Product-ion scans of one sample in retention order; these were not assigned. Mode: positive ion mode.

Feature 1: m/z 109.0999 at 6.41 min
55.9344  0.15; 57.9349  0.44; 59.9300  0.09; 68.9935  0.09; 77.9986  0.35; 78.9990  0.64; 79.9970  0.18; 81.9371  0.09; 82.9966  0.23; 83.9969  0.26; 84.9937  0.08; 87.0041  0.53; 88.0044  1.00; 89.0028  0.15; 93.0032  0.11; 97.0092  0.34; 97.9998  0.21; 98.9609  0.07

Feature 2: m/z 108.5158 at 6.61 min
55.9347  0.19; 57.9347  0.78; 72.9371  0.11; 77.9985  0.46; 78.9992  0.44; 79.9970  0.09; 81.9369  0.09; 82.9959  0.09; 83.9967  0.24; 87.0045  0.55; 88.0043  1.00; 89.0029  0.12; 93.0024  0.11; 96.0095  0.10; 97.0098  0.52; 98.0009  0.28; 99.9481  0.10; 106.0155  0.08

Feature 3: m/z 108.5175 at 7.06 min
55.9344  0.12; 57.9349  0.89; 59.9303  0.09; 72.9370  0.11; 74.9974  0.05; 77.9986  0.28; 78.9991  0.75; 81.9376  0.16; 82.9967  0.06; 83.9967  0.24; 87.0042  0.49; 88.0042  1.00; 89.0021  0.06; 93.0023  0.12; 97.0092  0.47; 98.0005  0.19; 98.9614  0.10; 106.0145  0.07

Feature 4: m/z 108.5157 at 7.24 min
55.9341  0.09; 57.9348  0.94; 59.9303  0.08; 72.9373  0.09; 77.9988  0.28; 78.9990  0.59; 79.9960  0.06; 81.9369  0.07; 82.9966  0.09; 83.9970  0.21; 87.0038  0.28; 88.0042  1.00; 89.0018  0.08; 93.0024  0.08; 97.0095  0.46; 98.0000  0.30; 98.9606  0.06; 99.9480  0.06

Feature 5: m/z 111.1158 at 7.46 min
55.9347  0.06; 57.9348  0.61; 59.9303  0.25; 69.9942  0.06; 77.9984  0.12; 78.9992  0.60; 79.9964  0.15; 83.9970  0.23; 84.9944  0.11; 87.0037  0.14; 88.0043  1.00; 89.0019  0.37; 93.0021  0.09; 97.0097  0.34; 98.0014  0.25; 98.9608  0.06; 98.9981  0.08; 106.0150  0.06

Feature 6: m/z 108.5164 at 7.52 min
55.9347  0.08; 57.9349  0.77; 59.9302  0.06; 72.9370  0.05; 77.9991  0.13; 78.9992  0.54; 79.9968  0.06; 81.9374  0.08; 82.9967  0.08; 83.9967  0.23; 87.0043  0.17; 88.0045  1.00; 89.0020  0.10; 93.0021  0.12; 97.0093  0.34; 97.9998  0.20; 98.9610  0.09; 106.0146  0.07

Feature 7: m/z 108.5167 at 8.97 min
57.9348  0.75; 59.9301  0.05; 69.9939  0.06; 74.9967  0.03; 77.9997  0.05; 78.9990  0.59; 79.9970  0.05; 83.9966  0.21; 84.9458  0.03; 87.0047  0.05; 88.0045  1.00; 89.0020  0.08; 93.0018  0.09; 97.0095  0.43; 97.9539  0.03; 98.0006  0.27; 98.9614  0.05; 106.0153  0.04

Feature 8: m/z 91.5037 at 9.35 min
57.9348  1.00; 59.9302  0.43; 62.0238  0.06; 63.9272  0.05; 65.9932  0.05; 71.0293  0.10; 74.9945  0.05; 78.9988  0.22; 79.9973  0.10; 80.9413  0.05; 83.9965  0.08; 88.0037  0.28; 89.0010  0.09

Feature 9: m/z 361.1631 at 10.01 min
77.0378  0.07; 105.0334  0.86; 106.0366  0.06; 131.0005  0.04; 140.9845  0.06; 148.9904  0.04; 150.9806  0.06; 153.9909  0.05; 163.0750  1.00; 163.9900  0.03; 164.0788  0.08; 164.9966  0.07; 176.9955  0.07; 185.0131  0.08; 209.0838  0.04; 211.0277  0.05; 223.0260  0.08; 361.1630  0.04

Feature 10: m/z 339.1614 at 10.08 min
130.9996  0.05; 138.9799  0.04; 140.9949  0.09; 150.9808  0.07; 152.9963  0.05; 156.9795  0.05; 164.9949  0.04; 170.9952  0.08; 172.9914  0.05; 185.0096  0.04; 199.0014  0.04; 199.0257  0.04; 225.0420  0.06; 227.0372  0.05; 239.0574  0.05; 337.1038  1.00; 337.1656  0.13; 339.1630  0.05

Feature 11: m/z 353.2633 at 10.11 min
59.0317  0.06; 67.0529  0.04; 82.0655  0.04; 86.0967  0.07; 111.1151  0.04; 125.0003  0.07; 135.1131  0.04; 184.0729  0.12; 313.2710  0.04; 351.2505  0.03; 353.2646  1.00

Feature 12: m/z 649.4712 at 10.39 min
81.0707  0.02; 165.0906  0.07; 184.0728  0.05; 220.1039  0.04; 221.1109  1.00; 222.1127  0.09; 223.1083  0.04; 337.1039  0.87; 338.1072  0.08; 649.4763  0.11

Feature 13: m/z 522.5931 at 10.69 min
71.0854  0.04; 104.1073  0.04; 184.0729  0.14; 270.3145  0.09; 271.3173  0.06; 298.3436  0.05; 520.3359  0.04; 522.5964  1.00

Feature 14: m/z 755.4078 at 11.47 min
86.0965  0.02; 184.0730  0.43; 337.1043  1.00; 338.1072  0.16; 339.1105  0.02; 365.1346  0.01; 441.2967  0.02

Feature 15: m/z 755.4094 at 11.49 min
86.0971  0.04; 184.0729  0.44; 185.0741  0.01; 337.1038  1.00; 338.1071  0.21; 339.1118  0.01; 441.2962  0.02

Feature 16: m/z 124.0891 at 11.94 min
42.0340  0.60; 83.0604  0.13; 122.0970  0.05; 124.0871  1.00

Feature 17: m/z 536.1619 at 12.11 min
73.0469  0.49; 147.0654  0.41; 149.0440  0.24; 221.0844  0.15; 225.0400  0.09; 281.0500  1.00; 282.0509  0.22; 283.0488  0.13; 299.0603  0.51; 300.0631  0.11; 326.9671  0.10; 415.0350  0.14; 503.1079  0.34; 504.1072  0.16; 505.1037  0.12; 519.1375  0.22; 520.1404  0.11; 536.1655  0.27

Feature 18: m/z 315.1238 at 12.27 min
77.0388  0.12; 87.0450  0.07; 91.0557  0.06; 105.0338  0.63; 106.0384  0.06; 149.0598  1.00; 150.0634  0.07; 151.0675  0.04; 256.2647  0.05

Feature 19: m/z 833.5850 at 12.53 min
71.0711  0.01; 86.0962  0.07; 124.9993  0.04; 146.9816  0.23; 184.0734  1.00; 185.0770  0.06; 627.5312  0.01; 647.4908  0.02; 648.5013  0.03; 649.5127  0.03; 772.4954  0.01; 828.5480  0.02; 829.5567  0.02; 830.5624  0.08; 831.5671  0.06; 833.5898  0.08

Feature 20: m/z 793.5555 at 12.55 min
86.0969  0.08; 95.0861  0.02; 124.9991  0.02; 146.9818  0.24; 184.0732  1.00; 185.0775  0.04; 599.5014  0.02; 621.4876  0.04; 622.4911  0.03; 756.5555  0.03; 758.5637  0.03; 760.5865  0.02; 778.5363  0.04; 780.5492  0.03; 781.5533  0.02; 782.5662  0.09; 783.5746  0.04; 784.5728  0.03

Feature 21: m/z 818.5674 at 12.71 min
86.0963  0.11; 146.9813  0.35; 184.0732  1.00; 185.0762  0.05; 621.4843  0.04; 623.5024  0.06; 645.4855  0.08; 646.4888  0.06; 647.4986  0.04; 769.4777  0.04; 770.4857  0.03; 771.4929  0.03; 804.5514  0.14; 805.5562  0.11; 806.5671  0.12; 807.5724  0.06; 808.5853  0.05; 809.5841  0.07

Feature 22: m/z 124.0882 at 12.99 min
42.0342  0.98; 83.0596  0.10; 122.0978  0.09; 124.0866  1.00

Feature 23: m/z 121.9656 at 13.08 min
42.0340  1.00; 62.9288  0.07; 102.0922  0.11

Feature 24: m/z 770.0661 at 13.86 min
85.1001  0.02; 86.0964  0.09; 125.0009  0.05; 146.9814  0.18; 184.0735  1.00; 185.0784  0.06; 758.5668  0.11; 759.5737  0.05; 760.5793  0.02; 768.5540  0.02

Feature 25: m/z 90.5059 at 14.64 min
54.9378  0.02; 57.9349  1.00; 59.9300  0.36; 61.9276  0.08; 70.9912  0.02; 74.9373  0.05; 78.9986  0.10; 79.9967  0.04; 83.9377  0.05; 83.9968  0.07; 84.9459  0.05; 85.9409  0.03; 88.0041  0.15; 89.0025  0.07

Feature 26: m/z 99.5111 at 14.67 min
56.9648  0.26; 57.9349  0.63; 59.9304  0.35; 61.0073  0.10; 61.9277  0.07; 70.0126  0.20; 74.9374  0.25; 76.9329  0.07; 78.9990  0.69; 79.0180  0.13; 79.9970  0.33; 83.9968  0.20; 84.9949  0.10; 88.0046  1.00; 89.0025  0.42; 93.0023  0.07; 97.0096  0.37; 98.0014  0.21

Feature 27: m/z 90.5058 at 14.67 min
57.9349  1.00; 59.9303  0.37; 60.9305  0.02; 61.9275  0.05; 65.9928  0.02; 71.9403  0.02; 74.9380  0.05; 77.9985  0.02; 78.9993  0.12; 79.9967  0.05; 80.9404  0.03; 80.9954  0.02; 83.9375  0.04; 83.9975  0.03; 84.9451  0.05; 86.9407  0.02; 88.0040  0.22; 89.0019  0.07

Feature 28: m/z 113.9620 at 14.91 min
55.9345  0.08; 57.9350  0.72; 59.9301  0.38; 67.9347  0.07; 72.9369  0.33; 78.9991  0.51; 79.9969  0.38; 81.9956  0.07; 83.9967  0.19; 84.9942  0.09; 88.0045  1.00; 89.0022  0.42; 91.0015  0.10; 93.0018  0.08; 97.0098  0.47; 98.0039  0.13; 98.9607  0.07; 98.9976  0.11

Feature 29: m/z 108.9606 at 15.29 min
55.9345  0.40; 57.9348  0.08; 68.9937  0.15; 72.9371  0.27; 77.0012  0.05; 77.9989  0.84; 78.9991  0.06; 81.9376  0.29; 82.9967  0.33; 83.9972  0.03; 86.0066  0.06; 87.0042  1.00; 88.0047  0.10; 96.0095  0.18; 97.0003  0.07; 98.0003  0.03; 99.9479  0.13; 108.9583  0.04

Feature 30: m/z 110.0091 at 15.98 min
55.9345  0.27; 57.9353  0.16; 59.9301  0.06; 68.9935  0.11; 72.9372  0.24; 77.9990  0.57; 78.9996  0.15; 79.9971  0.07; 81.9376  0.22; 82.9962  0.22; 83.9970  0.08; 86.0069  0.08; 87.0043  1.00; 88.0049  0.27; 89.0026  0.11; 96.0094  0.14; 97.0095  0.14; 99.9485  0.12

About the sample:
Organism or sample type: Mus musculus
MS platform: impact II
Sample: method: reversed-phase C18, positive mode, Impact II QTOF
Data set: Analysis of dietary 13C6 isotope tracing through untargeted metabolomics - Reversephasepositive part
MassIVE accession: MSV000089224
